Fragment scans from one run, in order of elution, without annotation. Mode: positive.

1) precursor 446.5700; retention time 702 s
MZ;int
104.103;882
128.082;1183
147.099;10000

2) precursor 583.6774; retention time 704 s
MZ;int
219.271;3062
282.278;1015
311.207;1011
453.477;1018
459.182;909
485.356;1664
498.319;2971
499.130;1324
509.692;1302
510.310;1368
520.431;1071
523.118;3178
524.693;6088
525.593;10000
527.189;1968
528.125;923
539.308;933
547.389;1502
548.366;1221
556.363;1011
565.415;7047
566.430;2295

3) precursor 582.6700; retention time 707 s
MZ;int
326.359;719
423.057;937
424.425;648
474.355;728
476.354;984
494.219;857
497.219;1125
509.253;987
519.165;647
520.133;664
522.184;2606
523.501;4064
524.540;4028
525.195;1637
526.108;10000
527.239;1198
539.563;671
544.364;879
546.090;866
563.930;1314
564.667;3001
565.405;4081

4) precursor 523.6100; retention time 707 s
MZ;int
205.153;1584
206.140;1910
223.200;2075
224.150;4255
462.705;1495
490.660;3159
491.570;10000
504.663;1794
505.617;2284

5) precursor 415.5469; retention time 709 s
MZ;int
115.056;10000

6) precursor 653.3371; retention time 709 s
MZ;int
227.047;419
229.099;379
281.131;495
283.110;1523
297.126;247
311.142;947
313.121;362
337.194;570
339.173;290
367.204;951
369.183;242
447.170;335
541.213;1165
597.276;5830
653.338;10000

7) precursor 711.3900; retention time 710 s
MZ;int
100.086;501
133.906;627
134.116;521
175.804;602
191.811;588
248.292;573
267.829;587
283.111;2180
313.119;853
339.173;2502
346.786;600
365.928;834
369.182;2054
399.377;620
547.617;932
597.277;2996
653.338;10000
711.393;917

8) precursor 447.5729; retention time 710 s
MZ;int
104.071;820
128.082;778
147.099;10000
148.103;1436

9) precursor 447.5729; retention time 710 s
MZ;int
104.125;1009
105.072;517
128.137;948
141.171;988
147.163;10000
148.171;2367
290.198;976
392.147;1158
413.295;404
430.486;603
431.186;1117
432.195;559

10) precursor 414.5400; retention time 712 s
MZ;int
115.073;10000
302.145;424

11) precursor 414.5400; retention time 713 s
MZ;int
115.023;10000

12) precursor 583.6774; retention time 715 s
MZ;int
219.135;10000
339.276;1058
355.354;1135
397.206;2206
421.308;1178
453.348;3635
479.208;1847
481.115;1938
495.441;1469
498.184;2140
499.144;1891
511.278;1238
523.159;3238
524.691;7347
525.732;6165
527.038;1438
538.960;1337
547.223;2947
548.610;1273
565.478;8607
566.429;4139
567.362;3238

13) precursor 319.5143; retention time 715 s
MZ;int
109.124;1174
121.103;667
123.124;1034
126.947;441
135.144;653
137.121;662
149.188;462
151.159;493
161.079;415
163.180;555
175.153;583
177.204;413
179.232;471
205.065;630
221.212;889
235.220;980
249.316;512
263.147;686
301.276;10000
302.262;415

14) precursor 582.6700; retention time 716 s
MZ;int
337.166;762
395.207;810
403.170;715
427.905;578
453.371;880
467.166;651
470.031;677
495.068;706
497.157;1212
522.339;1514
523.090;2275
524.372;2551
525.131;3613
526.152;10000
527.167;1814
539.360;876
546.222;1869
547.325;1516
550.502;531
564.287;3301
565.380;5518
573.871;948

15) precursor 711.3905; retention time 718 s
MZ;int
653.294;10000
693.468;728

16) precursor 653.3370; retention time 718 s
MZ;int
227.047;457
229.099;351
281.131;530
283.110;1547
297.126;233
311.141;924
313.121;354
337.193;583
339.173;320
367.204;940
369.183;264
447.171;366
541.212;1131
597.276;5645
653.338;10000

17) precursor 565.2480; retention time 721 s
MZ;int
271.161;1029
279.081;544
335.149;1692
453.081;642
509.124;10000

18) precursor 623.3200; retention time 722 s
MZ;int
147.117;212
148.121;84
189.164;66
244.998;184
246.001;58
295.110;88
296.115;87
322.032;59
377.093;121
378.096;166
379.097;74
433.155;660
434.158;1436
435.161;1248
511.192;78
567.252;75
623.318;10000

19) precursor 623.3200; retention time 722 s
MZ;int
241.187;464
242.156;469
243.172;421
271.172;663
272.187;801
273.179;562
335.144;631
336.155;889
337.145;710
433.157;1546
434.132;3372
435.113;2050
510.181;1605
511.174;3061
566.246;3021
567.227;10000

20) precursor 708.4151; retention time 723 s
MZ;int
157.182;1331
292.205;1232
350.693;800
368.325;1403
393.023;907
396.207;692
500.220;1664
502.047;1234
529.184;1061
549.310;582
575.254;767
587.262;994
621.255;10000
622.328;5166
623.297;2400
645.304;2729
647.473;2443
651.451;643
662.343;859
676.284;948
690.769;2301
691.580;2698

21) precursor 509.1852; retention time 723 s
MZ;int
223.067;1379
279.114;883
397.062;500
453.090;10000

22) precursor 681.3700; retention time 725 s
MZ;int
621.317;2164
622.288;10000
639.388;774

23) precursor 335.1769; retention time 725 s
MZ;int
205.041;408
213.202;817
215.141;836
223.024;2148
243.112;4338
271.175;4199
277.097;883
279.084;10000
281.170;785

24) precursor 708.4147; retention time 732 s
MZ;int
211.186;771
378.436;984
410.956;1506
421.133;1142
523.197;1312
543.338;1148
578.380;885
592.565;1544
605.561;1174
621.297;10000
622.235;5864
627.580;1476
632.535;1816
635.896;693
645.181;909
649.487;760
663.946;1664
672.386;976
684.825;1215
690.345;4001
691.601;2937
703.282;1140

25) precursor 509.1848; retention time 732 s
MZ;int
223.055;1307
279.120;867
397.067;446
453.143;10000

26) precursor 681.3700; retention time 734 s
MZ;int
262.328;543
265.259;448
393.328;510
395.362;668
423.184;497
551.597;627
563.174;455
567.342;613
581.263;423
589.389;434
593.221;1077
596.006;951
607.194;748
621.203;4482
622.317;10000
623.236;2183
637.680;772
639.308;925
643.421;632
663.364;1909
664.588;526
673.026;641

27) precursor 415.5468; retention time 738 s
MZ;int
115.044;10000

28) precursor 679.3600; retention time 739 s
MZ;int
177.125;674
267.155;701
341.378;572
423.268;650
503.429;674
549.256;673
561.334;779
585.233;624
593.652;704
594.411;2444
597.236;768
604.584;568
616.255;988
619.268;3027
621.262;2844
633.442;615
635.386;605
643.176;1094
643.941;699
649.432;722
661.165;4077
662.392;10000

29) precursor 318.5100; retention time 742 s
MZ;int
99.072;2307
101.086;803
108.136;3784
111.107;10000
133.884;971
155.202;823
157.074;3503
169.138;1487
189.193;1086
203.158;761
232.946;1082
243.207;2542
245.004;811
258.099;1041
259.117;800
263.111;955
272.190;1082
274.993;771
276.714;1736
282.259;1696
300.284;4160
301.246;4861

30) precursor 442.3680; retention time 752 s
MZ;int
257.125;1587
266.209;1265
306.331;828
311.781;1522
313.089;7964
328.215;848
329.175;907
330.235;1967
355.159;1050
357.064;5620
358.125;1410
369.228;8457
381.156;887
382.232;4519
383.188;2172
384.238;1962
385.194;3623
386.296;1086
399.271;1127
406.300;1097
424.318;10000
425.273;9258

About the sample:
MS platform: LTQ Velos ETD
This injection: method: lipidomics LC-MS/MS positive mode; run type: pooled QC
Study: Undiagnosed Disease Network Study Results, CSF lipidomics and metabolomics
